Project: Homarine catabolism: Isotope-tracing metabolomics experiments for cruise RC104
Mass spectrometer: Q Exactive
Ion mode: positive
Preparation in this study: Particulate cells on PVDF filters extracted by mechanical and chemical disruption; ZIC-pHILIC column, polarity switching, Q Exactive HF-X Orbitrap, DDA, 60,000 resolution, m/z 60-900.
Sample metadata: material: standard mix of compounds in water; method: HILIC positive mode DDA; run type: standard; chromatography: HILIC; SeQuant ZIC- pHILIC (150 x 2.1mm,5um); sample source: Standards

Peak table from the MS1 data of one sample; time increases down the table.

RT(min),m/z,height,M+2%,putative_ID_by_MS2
9.71,124.0412,6.8e5,-,
9.73,241.0667,4.8e4,-,
9.75,165.0509,6.7e4,-,
9.75,200.0402,3.6e4,-,
9.80,166.0461,7.3e5,-,
9.80,194.1175,8.7e4,-,
9.80,285.0979,3.5e4,-,
9.82,82.0143,1.4e5,-,
9.82,315.1085,7.3e4,-,
9.82,275.0908,4.6e4,-,
9.83,73.5324,7.7e4,-,
9.83,115.5574,5.3e4,-,
9.86,207.0726,7.4e4,-,
9.86,126.0664,5.1e4,-,
9.86,84.0579,4.7e4,-,
9.86,101.0713,4.0e4,-,
9.88,64.0165,1.4e5,-,
9.88,142.6399,1.2e5,-,
9.88,131.7102,1.1e5,-,
9.88,143.5242,1.0e5,-,
9.88,132.4947,9.7e4,-,
9.88,60.0580,4.2e4,-,
9.90,143.0814,6.7e7,-,
9.90,132.1019,6.4e7,-,
9.90,133.1052,4.4e6,-,
9.90,97.0764,8.5e5,-,
9.90,144.0784,4.6e5,-,
9.90,68.0502,4.3e4,-,
9.90,201.1345,3.7e4,-,
9.92,163.0328,6.0e4,-,
9.95,143.0502,5.1e4,-,
9.95,131.7113,3.7e4,-,
9.96,143.5249,9.3e4,-,
9.96,165.0639,8.1e4,-,
9.96,132.0742,6.2e4,-,
9.96,94.5440,5.6e4,-,
9.98,62.0608,2.5e5,-,
9.98,132.4953,8.1e4,-,
9.98,132.0732,4.8e4,-,
10.00,117.0742,4.9e4,-,
10.00,60.0581,3.5e4,-,
10.02,162.0760,1.6e7,1,
10.02,425.1763,5.1e5,-,
10.02,84.0579,5.0e4,-,
10.04,98.0604,1.5e6,-,
10.04,144.0654,1.1e6,-,
10.04,163.0731,7.3e4,-,
10.04,132.4954,3.9e4,-,
10.07,116.0708,5.7e5,-,
10.07,82.0143,1.6e5,-,
10.07,257.1527,8.1e4,-,
10.07,225.0719,6.9e4,-,
10.07,447.1582,6.5e4,-,
10.07,266.0984,4.0e4,-,
10.07,263.1112,3.8e4,-,
10.07,220.1290,3.4e4,-,
10.09,470.2344,1.6e5,-,
10.09,267.1449,9.4e4,-,C12H19N4O3+
10.09,73.5324,7.1e4,-,
10.09,170.0923,3.7e4,-,
10.11,241.1293,2.5e6,-,Anserine; C10H16N4O3 [M+H]+
10.11,167.0485,1.0e5,-,
10.11,95.0608,9.2e4,-,
10.11,135.0757,5.8e4,-,
10.11,212.1027,4.0e4,-,
10.11,285.1191,3.6e4,-,
10.11,242.1264,3.6e4,-,
10.13,126.0220,3.1e6,5,C2H7NO3S [M+H]+
10.13,230.0443,2.7e5,18,
10.13,121.0686,9.3e4,-,
10.13,152.0375,7.8e4,-,
10.13,148.0037,6.6e4,-,
10.13,135.0766,5.1e4,-,
10.13,189.0178,4.3e4,-,
10.13,407.1657,4.2e4,-,
10.15,135.4530,8.3e4,-,
10.15,304.1252,8.1e4,-,
10.15,231.0450,4.9e4,-,
10.17,135.0473,6.1e7,5,
10.17,346.0544,1.1e6,1,
10.17,136.0468,5.0e5,-,
10.17,92.0374,4.5e5,-,
10.17,63.0270,1.3e5,-,
10.17,75.0559,4.4e4,-,
10.17,229.0104,3.8e4,-,
10.19,166.0461,8.8e5,-,
10.19,277.0892,3.5e5,-,
10.19,134.6425,9.6e4,-,
10.19,135.4540,9.4e4,-,
10.19,450.0769,4.8e4,-,
10.19,84.0579,3.6e4,-,
10.21,300.1650,4.8e5,-,
10.21,272.1337,4.2e5,-,
10.21,102.0342,1.1e5,-,
10.21,140.0375,7.7e4,-,
10.21,293.0630,4.2e4,-,
10.21,135.0208,3.5e4,-,
10.23,152.0471,1.1e5,-,
10.23,277.0768,5.4e4,-,
10.23,135.1298,3.4e4,-,
